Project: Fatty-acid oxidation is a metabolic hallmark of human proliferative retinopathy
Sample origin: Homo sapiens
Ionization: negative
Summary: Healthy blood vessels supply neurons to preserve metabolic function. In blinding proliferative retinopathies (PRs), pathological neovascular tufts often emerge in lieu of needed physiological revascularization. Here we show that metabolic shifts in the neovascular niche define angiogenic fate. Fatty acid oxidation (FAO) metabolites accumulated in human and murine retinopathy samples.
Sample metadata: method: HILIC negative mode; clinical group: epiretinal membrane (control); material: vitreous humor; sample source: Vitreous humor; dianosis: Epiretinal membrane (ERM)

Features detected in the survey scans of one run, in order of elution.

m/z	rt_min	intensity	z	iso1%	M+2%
215.040	2.53	2.4e5	-	-	-
287.044	2.53	1.5e5	-	-	-
142.020	2.53	8.2e5	-	-	-
136.991	2.53	2.0e5	-	-	-
130.083	2.54	2.0e5	-	-	-
156.013	2.54	1.1e6	-	-	-
256.236	2.55	2.0e5	-	-	-
188.978	2.55	1.8e5	-	-	-
175.053	2.56	3.0e5	-	-	-
100.934	2.57	8.4e5	-	-	-
141.011	2.57	2.0e5	-	-	-
397.136	2.57	1.5e5	-	-	-
116.072	2.57	1.1e6	-	-	-
196.994	2.57	4.7e5	-	-	-
254.020	2.57	1.8e5	-	-	-
220.119	2.57	1.7e5	-	-	-
76.970	2.58	1.4e6	-	-	-
168.963	2.58	1.2e6	-	-	-
351.094	2.58	4.2e5	-	-	-
119.035	2.58	2.7e5	-	-	-
199.171	2.58	1.7e5	-	-	-
141.001	2.58	1.5e5	-	-	-
250.108	2.60	1.8e5	-	-	-
194.053	2.60	4.8e5	-	-	-
217.003	2.60	5.5e5	-	-	-
213.075	2.61	3.9e5	-	-	-
146.966	2.61	3.1e5	-	-	-
365.110	2.61	3.0e5	1	12	-
211.010	2.61	3.0e5	-	-	-
202.054	2.61	2.2e5	-	-	-
202.986	2.61	1.6e5	-	-	-
99.006	2.62	8.4e5	-	-	-
209.066	2.62	7.0e5	1	6	-
125.018	2.62	2.8e5	-	-	-
291.102	2.62	2.6e5	-	-	-
209.073	2.62	2.5e5	-	-	-
117.001	2.62	1.8e5	-	-	-
227.202	2.62	1.7e5	-	-	-
132.996	2.62	1.6e5	-	-	-
247.062	2.62	1.5e5	-	-	-
113.022	2.62	9.8e5	1	3	-
212.086	2.62	5.4e5	-	-	-
177.040	2.63	1.7e6	1	8	-
157.033	2.63	2.5e5	-	-	-
383.120	2.63	2.3e5	-	-	-
316.117	2.63	3.5e5	-	-	-
220.065	2.63	2.8e5	-	-	-
119.017	2.64	1.1e6	1	3	-
212.084	2.64	5.4e5	-	-	-
459.313	2.64	2.0e5	-	-	-
137.036	2.64	2.3e5	-	-	-
390.255	2.64	3.6e5	1	23	-
416.270	2.64	3.4e5	1	32	-
205.054	2.64	2.8e5	-	-	-
233.046	2.64	2.6e5	-	-	-
334.144	2.64	2.1e5	-	-	-
116.067	2.64	1.9e5	-	-	-
432.265	2.64	1.7e5	-	-	-
71.014	2.65	1.8e5	-	-	-
242.080	2.65	1.8e5	-	-	-
76.970	2.65	1.1e6	-	-	-
214.082	2.65	3.8e5	-	-	-
174.059	2.65	3.3e5	-	-	-
434.300	2.66	2.6e5	-	-	-
271.085	2.66	1.7e6	1	11	-
212.065	2.66	5.7e5	-	-	-
249.977	2.66	3.0e5	-	-	-
304.053	2.66	2.0e5	-	-	-
306.149	2.66	1.6e5	-	-	-
257.070	2.67	7.3e5	-	-	-
116.067	2.67	4.1e5	-	-	-
493.318	2.67	2.9e5	-	-	-
243.031	2.67	1.9e5	-	-	-
329.147	2.68	3.5e5	-	-	-
551.359	2.68	2.5e5	-	-	-
310.133	2.68	1.8e5	-	-	-
197.068	2.68	4.5e5	-	-	-
497.313	2.68	2.3e5	-	-	-
85.164	2.68	1.7e5	-	-	-
76.970	2.69	6.1e5	-	-	-
141.009	2.69	3.8e5	-	-	-
212.061	2.69	2.3e5	-	-	-
141.011	2.70	8.2e5	-	-	-
568.387	2.70	5.4e5	1	17	-
296.135	2.70	4.2e5	1	11	-
542.370	2.70	3.2e5	-	-	-
178.087	2.70	2.6e5	-	-	-
263.107	2.70	2.2e5	-	-	-
448.260	2.70	1.6e5	-	-	-
200.079	2.70	1.5e5	-	-	-
89.024	2.70	1.4e6	-	-	-
356.175	2.70	3.7e5	-	-	-
582.403	2.70	3.2e5	1	36	-
197.037	2.70	2.8e5	-	-	-
556.388	2.70	2.7e5	-	-	-
467.302	2.70	2.4e5	-	-	-
314.104	2.70	2.0e5	-	-	-
435.276	2.70	2.0e5	-	-	-
303.005	2.71	1.8e5	-	-	-
337.136	2.71	2.1e5	-	-	-
201.049	2.71	5.4e5	-	-	-
156.064	2.71	4.8e5	-	-	-
214.082	2.71	4.1e5	1	11	-
475.307	2.71	1.9e5	-	-	-
581.371	2.71	1.9e5	-	-	-
141.012	2.72	1.2e6	-	-	-
362.081	2.72	6.7e5	-	-	-
238.067	2.72	3.1e5	-	-	-
320.071	2.72	2.1e5	-	-	-
549.344	2.72	1.6e5	-	-	-
100.497	2.72	2.5e5	-	-	-
402.074	2.72	1.8e5	-	-	-
280.078	2.73	1.1e6	1	14	-
76.970	2.73	4.2e5	-	-	-
508.317	2.73	3.5e5	-	-	-
414.255	2.74	2.9e5	-	-	-
141.001	2.74	1.9e5	-	-	-
489.284	2.74	1.8e5	-	-	-
299.117	2.74	8.6e5	1	13	-
100.934	2.74	8.0e5	-	-	-
176.984	2.74	5.7e5	-	-	-
212.061	2.74	2.2e5	-	-	-
526.346	2.74	2.2e5	-	-	-
239.096	2.74	1.7e5	-	-	-
208.069	2.75	7.6e5	-	-	-
444.085	2.75	4.2e5	1	11	-
195.051	2.75	3.9e5	-	-	-
537.344	2.75	3.3e5	-	-	-
175.035	2.75	2.5e5	-	-	-
482.302	2.75	2.4e5	-	-	-
526.087	2.75	2.0e5	-	-	-
506.302	2.75	1.9e5	-	-	-
353.213	2.75	1.8e5	-	-	-
278.154	2.75	1.6e5	-	-	-
512.331	2.75	3.5e5	-	-	-
101.024	2.75	3.0e5	-	-	-
289.073	2.75	2.5e5	-	-	-
309.174	2.75	2.1e5	-	-	-
171.139	2.75	1.8e5	-	-	-
175.037	2.76	2.4e5	-	-	-
494.302	2.77	5.3e5	-	-	-
303.005	2.77	2.4e5	-	-	-
399.024	2.77	1.8e5	-	-	-
214.079	2.78	2.5e5	-	-	-
476.339	2.78	1.7e5	-	-	-
141.012	2.78	1.7e6	-	-	-
293.179	2.78	2.8e5	1	15	-
235.112	2.78	2.7e5	-	-	-
169.018	2.78	3.1e5	-	-	-
83.011	2.79	1.9e5	-	-	-
267.091	2.79	3.0e5	-	-	-
235.017	2.79	1.9e5	-	-	-
475.307	2.79	1.5e5	-	-	-
102.056	2.80	7.5e5	-	-	-
141.008	2.80	3.9e5	-	-	-
246.981	2.81	2.0e5	-	-	-
317.021	2.81	2.2e5	-	-	-
265.148	2.81	1.1e6	1	15	-
256.236	2.81	1.8e5	-	-	-
223.009	2.82	1.6e5	-	-	-
248.997	2.83	2.1e5	-	-	-
108.996	2.84	5.1e5	-	-	-
196.059	2.84	4.9e5	-	-	-
334.144	2.85	1.6e5	-	-	-
130.944	2.85	1.7e5	-	-	-
213.075	2.86	3.9e5	-	-	-
116.972	2.86	1.9e5	-	-	-
114.056	2.86	9.4e5	-	-	-
339.200	2.86	2.8e5	-	-	-
223.031	2.86	2.2e5	-	-	-
385.008	2.86	2.1e5	-	-	-
212.089	2.86	2.0e5	-	-	-
485.025	2.86	1.6e5	-	-	-
250.145	2.88	1.3e6	-	-	-
223.009	2.88	2.3e5	-	-	-
305.009	2.88	1.9e5	-	-	-
617.350	2.89	1.9e5	-	-	-
109.004	2.89	1.5e5	-	-	-
325.185	2.90	4.0e5	1	21	-
413.004	2.90	2.8e5	-	-	-
701.027	2.90	2.2e5	-	-	-
538.020	2.90	1.7e5	-	-	-
286.105	2.90	3.1e5	-	-	-
297.147	2.90	1.7e5	-	-	-
311.169	2.91	3.6e5	-	-	-
175.035	2.91	2.2e5	-	-	-
209.073	2.91	2.1e5	-	-	-
633.240	2.91	1.7e5	-	-	-
551.234	2.92	4.6e5	-	-	-
469.231	2.92	7.3e5	1	26	-
116.072	2.92	7.4e5	-	-	-
223.031	2.92	2.5e5	-	-	-
526.346	2.92	2.1e5	-	-	-
517.297	2.93	3.1e5	-	-	-
141.028	2.94	4.9e5	-	-	-
82.003	2.94	2.2e5	-	-	-
531.312	2.95	3.1e5	-	-	-
605.041	2.95	2.7e5	-	-	-
506.302	2.95	1.9e5	-	-	-
212.090	2.95	2.2e5	-	-	-
